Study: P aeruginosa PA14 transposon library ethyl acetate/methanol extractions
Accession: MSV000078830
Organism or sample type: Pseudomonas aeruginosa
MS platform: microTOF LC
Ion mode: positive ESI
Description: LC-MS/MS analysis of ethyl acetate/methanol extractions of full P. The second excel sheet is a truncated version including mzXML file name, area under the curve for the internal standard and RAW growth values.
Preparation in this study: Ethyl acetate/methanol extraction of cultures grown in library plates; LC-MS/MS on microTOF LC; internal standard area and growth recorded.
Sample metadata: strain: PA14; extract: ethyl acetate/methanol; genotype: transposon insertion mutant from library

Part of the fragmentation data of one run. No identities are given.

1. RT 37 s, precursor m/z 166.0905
pic 121.083 / 91
pic 120.082 / 868
pic 105.045 / 134
pic 104.057 / 76
pic 103.054 / 1000
pic 95.048 / 90
pic 93.067 / 67
pic 91.053 / 123
pic 79.052 / 78
pic 77.036 / 191

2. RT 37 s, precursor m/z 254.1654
pic 254.162 / 51
pic 237.133 / 46
pic 196.116 / 171
pic 195.113 / 1000
pic 194.128 / 78
pic 167.117 / 178
pic 166.133 / 55
pic 154.070 / 44
pic 125.071 / 166
pic 122.096 / 51

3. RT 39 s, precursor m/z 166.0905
pic 121.083 / 88
pic 120.082 / 895
pic 105.044 / 99
pic 104.057 / 126
pic 103.054 / 1000
pic 95.049 / 117
pic 93.069 / 73
pic 91.054 / 125
pic 79.053 / 90
pic 77.036 / 189

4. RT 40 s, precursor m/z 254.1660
pic 254.165 / 31
pic 234.956 / 62
pic 196.115 / 99
pic 195.114 / 1000
pic 194.128 / 36
pic 168.123 / 33
pic 167.118 / 245
pic 166.131 / 42
pic 125.071 / 113
pic 98.061 / 48

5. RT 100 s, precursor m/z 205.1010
pic 147.064 / 140
pic 146.061 / 1000
pic 144.081 / 438
pic 143.072 / 428
pic 142.063 / 259
pic 132.083 / 294
pic 130.064 / 314
pic 118.065 / 720
pic 117.059 / 166
pic 115.056 / 297

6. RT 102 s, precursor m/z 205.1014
pic 170.063 / 245
pic 146.061 / 1000
pic 144.079 / 412
pic 143.073 / 555
pic 142.068 / 182
pic 132.081 / 226
pic 130.067 / 212
pic 118.065 / 700
pic 117.059 / 301
pic 115.053 / 330

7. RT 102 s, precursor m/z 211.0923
pic 196.059 / 501
pic 190.100 / 72
pic 183.092 / 394
pic 169.075 / 179
pic 168.070 / 1000
pic 130.047 / 66
pic 111.070 / 82
pic 110.073 / 126
pic 86.095 / 82
pic 81.038 / 66

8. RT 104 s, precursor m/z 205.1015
pic 188.075 / 150
pic 170.060 / 170
pic 147.065 / 169
pic 146.061 / 1000
pic 144.080 / 445
pic 143.071 / 360
pic 142.066 / 256
pic 132.083 / 253
pic 130.067 / 198
pic 118.066 / 674

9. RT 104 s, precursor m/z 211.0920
pic 196.062 / 251
pic 184.099 / 36
pic 183.091 / 505
pic 182.089 / 53
pic 180.060 / 38
pic 169.072 / 251
pic 168.069 / 1000
pic 167.063 / 33
pic 143.063 / 34
pic 110.070 / 121

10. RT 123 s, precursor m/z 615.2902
pic 386.168 / 395
pic 368.160 / 233
pic 286.138 / 177
pic 247.112 / 1000
pic 241.083 / 177
pic 240.104 / 216
pic 229.155 / 613
pic 195.085 / 297
pic 181.096 / 359
pic 129.103 / 193

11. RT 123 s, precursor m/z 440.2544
pic 327.166 / 162
pic 230.118 / 292
pic 229.153 / 203
pic 213.105 / 189
pic 212.105 / 1000
pic 211.147 / 202
pic 196.061 / 314
pic 183.152 / 243
pic 167.087 / 163
pic 116.067 / 137

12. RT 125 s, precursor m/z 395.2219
pic 363.181 / 156
pic 266.128 / 1000
pic 249.098 / 433
pic 235.119 / 172
pic 217.122 / 422
pic 181.099 / 138
pic 168.103 / 179
pic 155.095 / 485
pic 123.057 / 154
pic 110.072 / 361

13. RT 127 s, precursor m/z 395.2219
pic 363.177 / 307
pic 314.174 / 132
pic 267.137 / 136
pic 266.127 / 1000
pic 249.099 / 273
pic 221.107 / 275
pic 217.121 / 609
pic 155.096 / 812
pic 110.071 / 953
pic 70.066 / 138

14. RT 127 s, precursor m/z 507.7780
pic 491.236 / 207
pic 474.214 / 292
pic 446.206 / 214
pic 328.684 / 232
pic 328.196 / 289
pic 314.172 / 733
pic 266.122 / 504
pic 217.121 / 1000
pic 208.115 / 294
pic 191.080 / 289

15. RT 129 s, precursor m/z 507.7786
pic 474.206 / 413
pic 473.217 / 300
pic 363.178 / 376
pic 345.167 / 256
pic 314.171 / 960
pic 266.124 / 488
pic 235.125 / 215
pic 217.120 / 1000
pic 191.083 / 258
pic 110.071 / 341

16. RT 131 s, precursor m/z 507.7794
pic 474.205 / 394
pic 363.179 / 407
pic 346.152 / 250
pic 345.167 / 317
pic 314.172 / 755
pic 266.124 / 605
pic 237.116 / 253
pic 217.120 / 1000
pic 213.122 / 242
pic 110.070 / 402

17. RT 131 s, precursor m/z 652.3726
pic 635.350 / 74
pic 339.201 / 177
pic 322.180 / 147
pic 315.176 / 167
pic 314.170 / 1000
pic 226.118 / 108
pic 217.119 / 249
pic 211.147 / 85
pic 209.100 / 169
pic 208.112 / 77

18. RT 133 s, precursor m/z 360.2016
pic 312.198 / 67
pic 229.152 / 1000
pic 227.135 / 85
pic 202.110 / 93
pic 199.071 / 91
pic 181.093 / 140
pic 173.090 / 65
pic 145.883 / 69
pic 104.048 / 228
pic 70.064 / 203

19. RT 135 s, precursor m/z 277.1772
pic 264.206 / 214
pic 244.133 / 235
pic 227.107 / 536
pic 211.145 / 542
pic 183.150 / 1000
pic 169.135 / 506
pic 130.054 / 225
pic 86.096 / 523
pic 84.043 / 207
pic 70.064 / 374

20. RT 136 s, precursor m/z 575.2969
pic 447.259 / 363
pic 429.227 / 382
pic 428.211 / 847
pic 331.159 / 1000
pic 314.143 / 328
pic 245.130 / 854
pic 244.132 / 637
pic 226.119 / 770
pic 217.132 / 799
pic 216.099 / 344

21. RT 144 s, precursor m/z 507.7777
pic 474.222 / 250
pic 392.160 / 269
pic 363.178 / 280
pic 314.171 / 1000
pic 266.132 / 294
pic 237.117 / 225
pic 235.120 / 371
pic 217.121 / 621
pic 181.098 / 613
pic 110.076 / 245

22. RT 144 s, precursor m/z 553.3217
pic 440.248 / 262
pic 325.189 / 302
pic 245.113 / 336
pic 244.134 / 258
pic 239.139 / 243
pic 230.117 / 1000
pic 229.157 / 981
pic 213.090 / 364
pic 212.104 / 458
pic 211.147 / 440

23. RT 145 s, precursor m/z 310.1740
pic 300.168 / 218
pic 245.158 / 210
pic 244.166 / 1000
pic 226.158 / 283
pic 217.135 / 764
pic 147.113 / 449
pic 130.086 / 213
pic 120.082 / 287
pic 84.078 / 243
pic 70.065 / 435

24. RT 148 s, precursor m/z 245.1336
pic 245.135 / 145
pic 172.114 / 312
pic 154.075 / 1000
pic 153.065 / 139
pic 129.061 / 102
pic 126.044 / 108
pic 120.080 / 583
pic 105.072 / 102
pic 98.058 / 102
pic 91.056 / 178

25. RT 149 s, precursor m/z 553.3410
pic 553.334 / 87
pic 440.251 / 167
pic 343.200 / 114
pic 325.188 / 193
pic 309.147 / 201
pic 267.134 / 95
pic 229.157 / 1000
pic 212.105 / 408
pic 211.144 / 158
pic 183.151 / 134

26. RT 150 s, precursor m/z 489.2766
pic 376.185 / 126
pic 374.207 / 129
pic 279.136 / 420
pic 263.141 / 203
pic 262.128 / 127
pic 261.125 / 685
pic 233.131 / 1000
pic 211.145 / 751
pic 183.149 / 490
pic 136.076 / 499

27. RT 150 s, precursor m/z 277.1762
pic 263.140 / 404
pic 229.145 / 273
pic 195.081 / 240
pic 184.109 / 249
pic 183.148 / 401
pic 167.082 / 1000
pic 150.051 / 240
pic 125.070 / 493
pic 86.097 / 362
pic 70.064 / 496

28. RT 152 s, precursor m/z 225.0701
pic 225.069 / 141
pic 208.056 / 35
pic 207.057 / 365
pic 197.065 / 56
pic 180.063 / 184
pic 179.062 / 1000
pic 171.066 / 41
pic 170.062 / 42
pic 169.046 / 35
pic 153.051 / 65

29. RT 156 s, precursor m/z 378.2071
pic 309.140 / 323
pic 239.139 / 385
pic 229.159 / 952
pic 212.105 / 1000
pic 203.065 / 436
pic 201.125 / 606
pic 175.074 / 460
pic 167.085 / 668
pic 157.065 / 507
pic 86.094 / 979

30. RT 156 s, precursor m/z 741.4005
pic 512.286 / 888
pic 485.299 / 235
pic 484.292 / 460
pic 365.221 / 595
pic 337.228 / 481
pic 252.139 / 340
pic 230.116 / 1000
pic 213.088 / 230
pic 183.151 / 291
pic 155.080 / 535

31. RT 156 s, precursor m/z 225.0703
pic 225.068 / 192
pic 208.063 / 58
pic 207.059 / 285
pic 197.072 / 47
pic 181.077 / 43
pic 180.064 / 172
pic 179.061 / 1000
pic 171.057 / 126
pic 152.049 / 120
pic 130.039 / 48

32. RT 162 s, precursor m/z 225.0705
pic 225.068 / 163
pic 208.056 / 65
pic 207.056 / 398
pic 197.073 / 59
pic 180.065 / 101
pic 179.061 / 1000
pic 171.056 / 35
pic 170.062 / 45
pic 153.046 / 58
pic 152.050 / 125

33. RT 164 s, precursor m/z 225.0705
pic 225.068 / 170
pic 208.061 / 70
pic 207.057 / 354
pic 197.069 / 68
pic 181.072 / 28
pic 180.060 / 70
pic 179.062 / 1000
pic 171.053 / 39
pic 153.048 / 44
pic 152.049 / 80

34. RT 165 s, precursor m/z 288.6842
pic 270.186 / 113
pic 264.113 / 98
pic 251.154 / 269
pic 223.159 / 765
pic 206.129 / 115
pic 178.136 / 645
pic 116.071 / 247
pic 110.072 / 1000
pic 82.045 / 106
pic 70.062 / 151

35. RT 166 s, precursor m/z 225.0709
pic 208.060 / 27
pic 207.057 / 262
pic 197.073 / 29
pic 181.072 / 40
pic 180.065 / 120
pic 179.061 / 1000
pic 170.061 / 36
pic 153.044 / 40
pic 152.051 / 77
pic 128.049 / 29

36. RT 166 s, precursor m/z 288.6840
pic 251.148 / 312
pic 234.124 / 97
pic 224.162 / 312
pic 223.155 / 966
pic 193.138 / 129
pic 179.134 / 176
pic 178.136 / 788
pic 116.075 / 174
pic 110.072 / 1000
pic 108.052 / 99

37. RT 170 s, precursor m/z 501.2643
pic 337.220 / 253
pic 261.125 / 277
pic 252.141 / 300
pic 233.130 / 324
pic 230.115 / 1000
pic 229.102 / 428
pic 217.133 / 318
pic 213.088 / 332
pic 155.083 / 235
pic 136.073 / 235

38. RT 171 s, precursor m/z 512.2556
pic 502.267 / 231
pic 380.189 / 202
pic 261.125 / 163
pic 245.126 / 160
pic 233.131 / 298
pic 218.134 / 221
pic 217.136 / 426
pic 147.047 / 179
pic 136.076 / 1000
pic 120.084 / 221

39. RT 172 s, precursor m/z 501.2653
pic 337.225 / 289
pic 261.125 / 196
pic 233.128 / 166
pic 231.114 / 151
pic 230.116 / 1000
pic 217.135 / 163
pic 213.087 / 503
pic 183.149 / 466
pic 155.082 / 313
pic 136.074 / 171

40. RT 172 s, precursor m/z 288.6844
pic 252.155 / 81
pic 251.154 / 174
pic 223.156 / 595
pic 206.131 / 114
pic 179.139 / 120
pic 178.137 / 485
pic 116.073 / 288
pic 111.075 / 100
pic 110.072 / 1000
pic 70.064 / 153

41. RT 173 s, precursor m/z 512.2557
pic 474.238 / 134
pic 467.742 / 141
pic 372.658 / 151
pic 365.208 / 134
pic 359.206 / 405
pic 261.128 / 197
pic 230.114 / 508
pic 217.134 / 465
pic 211.142 / 154
pic 136.077 / 1000

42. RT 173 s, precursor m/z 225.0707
pic 208.060 / 91
pic 207.056 / 412
pic 197.072 / 58
pic 181.075 / 23
pic 180.064 / 142
pic 179.062 / 1000
pic 171.052 / 23
pic 170.061 / 49
pic 153.052 / 43
pic 152.051 / 95

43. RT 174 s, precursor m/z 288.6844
pic 251.158 / 152
pic 223.156 / 555
pic 206.131 / 241
pic 179.138 / 132
pic 178.136 / 509
pic 138.067 / 91
pic 116.072 / 210
pic 111.076 / 115
pic 110.071 / 1000
pic 95.061 / 120

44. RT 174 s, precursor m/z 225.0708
pic 225.067 / 130
pic 208.059 / 85
pic 207.057 / 345
pic 197.070 / 53
pic 180.064 / 179
pic 179.061 / 1000
pic 171.057 / 36
pic 170.067 / 37
pic 153.044 / 66
pic 152.049 / 103

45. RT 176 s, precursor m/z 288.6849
pic 252.152 / 102
pic 251.152 / 95
pic 223.156 / 926
pic 178.134 / 697
pic 116.070 / 136
pic 111.074 / 178
pic 110.071 / 1000
pic 95.059 / 163
pic 86.095 / 88
pic 70.064 / 158

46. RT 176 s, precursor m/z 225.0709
pic 225.068 / 174
pic 208.058 / 68
pic 207.057 / 387
pic 197.070 / 109
pic 181.075 / 48
pic 180.063 / 169
pic 179.062 / 1000
pic 171.058 / 30
pic 170.060 / 57
pic 152.051 / 108

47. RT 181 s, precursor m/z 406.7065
pic 402.225 / 120
pic 343.146 / 130
pic 286.183 / 113
pic 284.129 / 116
pic 233.104 / 126
pic 217.128 / 156
pic 208.102 / 116
pic 155.077 / 133
pic 136.076 / 1000
pic 110.076 / 116

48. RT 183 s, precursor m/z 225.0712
pic 225.071 / 74
pic 207.058 / 262
pic 197.074 / 54
pic 181.075 / 78
pic 180.063 / 105
pic 179.061 / 1000
pic 171.058 / 49
pic 170.061 / 28
pic 153.044 / 37
pic 152.051 / 74

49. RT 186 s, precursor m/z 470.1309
pic 400.654 / 95
pic 348.896 / 106
pic 256.177 / 87
pic 248.051 / 151
pic 247.050 / 726
pic 246.063 / 1000
pic 213.087 / 87
pic 183.152 / 95
pic 143.018 / 95
pic 110.069 / 87

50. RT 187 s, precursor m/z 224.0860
pic 224.083 / 69
pic 208.059 / 63
pic 207.057 / 309
pic 197.074 / 61
pic 181.077 / 81
pic 180.063 / 124
pic 179.062 / 1000
pic 170.061 / 40
pic 153.050 / 36
pic 152.050 / 75

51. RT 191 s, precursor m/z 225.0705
pic 208.058 / 71
pic 207.056 / 466
pic 198.074 / 32
pic 197.071 / 97
pic 196.086 / 40
pic 181.063 / 44
pic 180.062 / 146
pic 179.062 / 1000
pic 152.050 / 101
pic 130.038 / 49

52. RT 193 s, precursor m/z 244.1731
pic 244.170 / 1000
pic 242.150 / 119
pic 200.115 / 108
pic 187.089 / 67
pic 186.068 / 85
pic 184.067 / 64
pic 172.084 / 70
pic 159.068 / 430
pic 154.070 / 85
pic 146.075 / 108

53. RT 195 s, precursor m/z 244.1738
pic 244.171 / 1000
pic 242.151 / 129
pic 227.109 / 60
pic 185.089 / 107
pic 184.085 / 127
pic 173.081 / 113
pic 172.075 / 221
pic 159.070 / 499
pic 158.059 / 131
pic 84.957 / 56

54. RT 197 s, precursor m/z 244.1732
pic 242.160 / 124
pic 186.084 / 184
pic 184.959 / 84
pic 173.081 / 134
pic 172.076 / 361
pic 160.068 / 98
pic 159.069 / 1000
pic 130.092 / 67
pic 129.916 / 98
pic 73.024 / 74

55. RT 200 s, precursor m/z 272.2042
pic 272.203 / 1000
pic 270.190 / 375
pic 253.947 / 67
pic 198.092 / 82
pic 197.196 / 67
pic 185.085 / 236
pic 184.074 / 502
pic 173.081 / 106
pic 172.077 / 480
pic 159.067 / 403

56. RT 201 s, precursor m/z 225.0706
pic 225.069 / 146
pic 208.059 / 52
pic 207.057 / 283
pic 197.073 / 59
pic 180.065 / 130
pic 179.062 / 1000
pic 171.059 / 21
pic 170.062 / 30
pic 153.046 / 53
pic 152.051 / 87

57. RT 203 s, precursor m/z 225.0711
pic 208.060 / 37
pic 207.057 / 312
pic 197.071 / 60
pic 180.064 / 107
pic 179.061 / 1000
pic 171.056 / 21
pic 170.059 / 32
pic 153.047 / 34
pic 152.050 / 75

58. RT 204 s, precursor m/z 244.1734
pic 244.170 / 1000
pic 228.167 / 38
pic 194.058 / 38
pic 184.076 / 81
pic 173.084 / 37
pic 172.074 / 139
pic 160.071 / 96
pic 159.068 / 516
pic 146.060 / 82
pic 116.046 / 37

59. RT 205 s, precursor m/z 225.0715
pic 225.068 / 104
pic 208.060 / 51
pic 207.058 / 343
pic 197.073 / 54
pic 180.063 / 122
pic 179.062 / 1000
pic 171.056 / 24
pic 153.045 / 44
pic 152.051 / 84

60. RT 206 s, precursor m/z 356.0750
pic 299.039 / 147
pic 273.056 / 1000
pic 262.050 / 149
pic 255.047 / 228
pic 253.045 / 490
pic 237.038 / 228
pic 225.067 / 440
pic 207.057 / 725
pic 181.079 / 237
pic 179.062 / 698
